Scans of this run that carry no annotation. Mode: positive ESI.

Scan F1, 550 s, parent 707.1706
84.995 | 1
184.053 | 1
223.045 | 1
285.226 | 1
313.262 | 5
355.064 | 1
357.062 | 1
704.584 | 1
705.583 | 1
707.170 | 100

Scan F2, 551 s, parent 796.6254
104.076 | 5
124.973 | 1
132.076 | 2
184.053 | 100
185.056 | 7
186.058 | 1
793.656 | 3
794.610 | 3
794.664 | 1
796.623 | 7

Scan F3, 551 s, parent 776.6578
104.077 | 12
120.937 | 7
163.986 | 7
184.053 | 100
185.057 | 9
635.531 | 8
733.515 | 14
773.622 | 13
774.593 | 38
776.657 | 74

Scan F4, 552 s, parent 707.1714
95.054 | 4
97.069 | 5
193.065 | 3
285.232 | 7
311.250 | 8
313.263 | 21
361.265 | 4
704.586 | 9
705.587 | 9
707.171 | 100

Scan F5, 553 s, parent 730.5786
184.053 | 100
185.058 | 11
321.304 | 89
322.305 | 11
325.263 | 36
339.281 | 24
419.249 | 50
420.251 | 12
727.573 | 14
728.593 | 20

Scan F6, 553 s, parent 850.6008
184.053 | 100
313.264 | 14
415.315 | 33
665.587 | 96
666.593 | 50
667.605 | 100
668.605 | 38
847.664 | 17
848.590 | 13
848.673 | 20

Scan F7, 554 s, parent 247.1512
107.029 | 10
118.950 | 3
124.059 | 100
125.064 | 4
136.956 | 3
148.062 | 11
163.073 | 4
165.089 | 7
166.096 | 5
229.221 | 6

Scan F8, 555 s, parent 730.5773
184.053 | 100
196.055 | 10
321.304 | 68
322.307 | 21
325.264 | 26
339.280 | 31
419.247 | 30
447.280 | 9
727.563 | 16
728.581 | 12

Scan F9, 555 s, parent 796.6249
86.063 | 1
104.076 | 6
124.972 | 2
132.076 | 2
184.053 | 100
185.056 | 6
186.056 | 1
793.655 | 2
794.607 | 3
796.624 | 5

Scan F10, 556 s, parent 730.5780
184.052 | 100
321.304 | 89
322.308 | 29
325.263 | 46
326.271 | 14
339.279 | 36
406.300 | 13
419.247 | 39
727.568 | 20
728.594 | 20

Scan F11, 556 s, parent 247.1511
107.029 | 7
115.936 | 3
124.060 | 100
125.061 | 5
146.046 | 4
148.062 | 11
149.064 | 5
165.090 | 6
182.948 | 3
206.119 | 3

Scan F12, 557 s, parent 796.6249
86.063 | 2
104.077 | 7
124.973 | 1
132.076 | 3
184.053 | 100
185.057 | 6
793.658 | 2
794.608 | 3
796.624 | 4

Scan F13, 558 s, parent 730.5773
184.053 | 100
321.306 | 88
322.310 | 20
325.263 | 44
326.268 | 12
339.279 | 31
419.249 | 37
428.371 | 11
727.563 | 16
728.604 | 19

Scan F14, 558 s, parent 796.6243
86.063 | 2
104.077 | 7
124.972 | 1
132.076 | 3
184.053 | 100
185.056 | 6
793.655 | 2
794.610 | 3
796.623 | 5

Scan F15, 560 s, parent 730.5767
135.092 | 11
184.053 | 100
321.306 | 64
322.309 | 14
325.264 | 24
339.280 | 17
419.251 | 22
447.281 | 10
727.568 | 13
728.591 | 16

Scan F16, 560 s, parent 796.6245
86.064 | 1
104.076 | 6
124.973 | 2
132.075 | 3
184.053 | 100
185.055 | 6
793.659 | 2
794.609 | 3
796.625 | 4

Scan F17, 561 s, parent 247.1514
107.031 | 18
124.059 | 100
125.061 | 6
143.011 | 5
148.063 | 33
165.089 | 10
189.088 | 8
204.110 | 5
245.122 | 6

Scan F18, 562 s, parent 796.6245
86.063 | 1
104.077 | 7
124.972 | 2
132.075 | 3
184.053 | 100
185.056 | 7
793.656 | 2
794.609 | 3
796.623 | 5

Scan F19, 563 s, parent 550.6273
137.070 | 1
184.866 | 1
223.076 | 2
249.131 | 1
281.123 | 1
296.322 | 4
298.336 | 3
379.166 | 1
547.512 | 1
550.627 | 100

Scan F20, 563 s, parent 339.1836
123.014 | 54
209.060 | 100
219.081 | 60
265.089 | 62
279.143 | 65
319.181 | 63
337.117 | 90
337.159 | 99
337.191 | 66
339.186 | 82

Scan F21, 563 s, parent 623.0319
331.944 | 9
393.965 | 17
413.970 | 10
415.964 | 9
455.982 | 14
475.990 | 18
477.985 | 32
540.004 | 78
558.014 | 31
623.032 | 100

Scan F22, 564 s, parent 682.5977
84.995 | 5
149.108 | 5
193.064 | 4
223.077 | 5
289.167 | 5
339.242 | 8
340.246 | 4
367.281 | 4
680.585 | 19
682.598 | 100

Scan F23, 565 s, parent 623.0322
393.963 | 20
413.972 | 10
415.965 | 11
455.982 | 16
475.990 | 19
477.986 | 29
540.005 | 74
541.005 | 10
558.014 | 29
623.031 | 100

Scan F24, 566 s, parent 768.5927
146.956 | 5
184.053 | 100
185.056 | 4
321.305 | 8
563.542 | 5
625.517 | 3
707.498 | 3
709.514 | 12
710.517 | 4
768.593 | 13

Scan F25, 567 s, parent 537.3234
253.028 | 66
254.031 | 7
309.094 | 81
310.098 | 14
327.106 | 9
365.159 | 96
366.162 | 27
421.225 | 15
499.271 | 100
500.275 | 19

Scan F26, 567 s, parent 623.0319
393.964 | 15
413.969 | 10
415.965 | 11
455.982 | 12
475.989 | 16
477.985 | 33
540.005 | 81
541.007 | 10
558.016 | 27
623.031 | 100

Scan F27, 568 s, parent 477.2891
147.091 | 14
253.027 | 100
254.031 | 11
271.039 | 15
309.096 | 39
310.101 | 8
365.157 | 21
366.159 | 10
474.391 | 9
475.327 | 11

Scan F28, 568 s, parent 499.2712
123.013 | 7
179.046 | 7
209.059 | 7
239.072 | 6
267.103 | 6
369.173 | 5
496.540 | 7
497.229 | 8
497.382 | 5
499.274 | 100

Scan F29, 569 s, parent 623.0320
393.963 | 16
413.973 | 11
415.968 | 10
455.984 | 18
475.989 | 16
477.985 | 33
540.003 | 86
541.009 | 10
558.015 | 28
623.032 | 100

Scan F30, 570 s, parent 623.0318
393.963 | 17
413.971 | 13
415.966 | 10
455.984 | 17
475.988 | 17
477.986 | 28
540.004 | 78
541.007 | 10
558.017 | 25
623.032 | 100

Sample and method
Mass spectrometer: maXis
Sample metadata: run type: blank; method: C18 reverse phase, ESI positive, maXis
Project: Sarcophyton coral samples from Palau
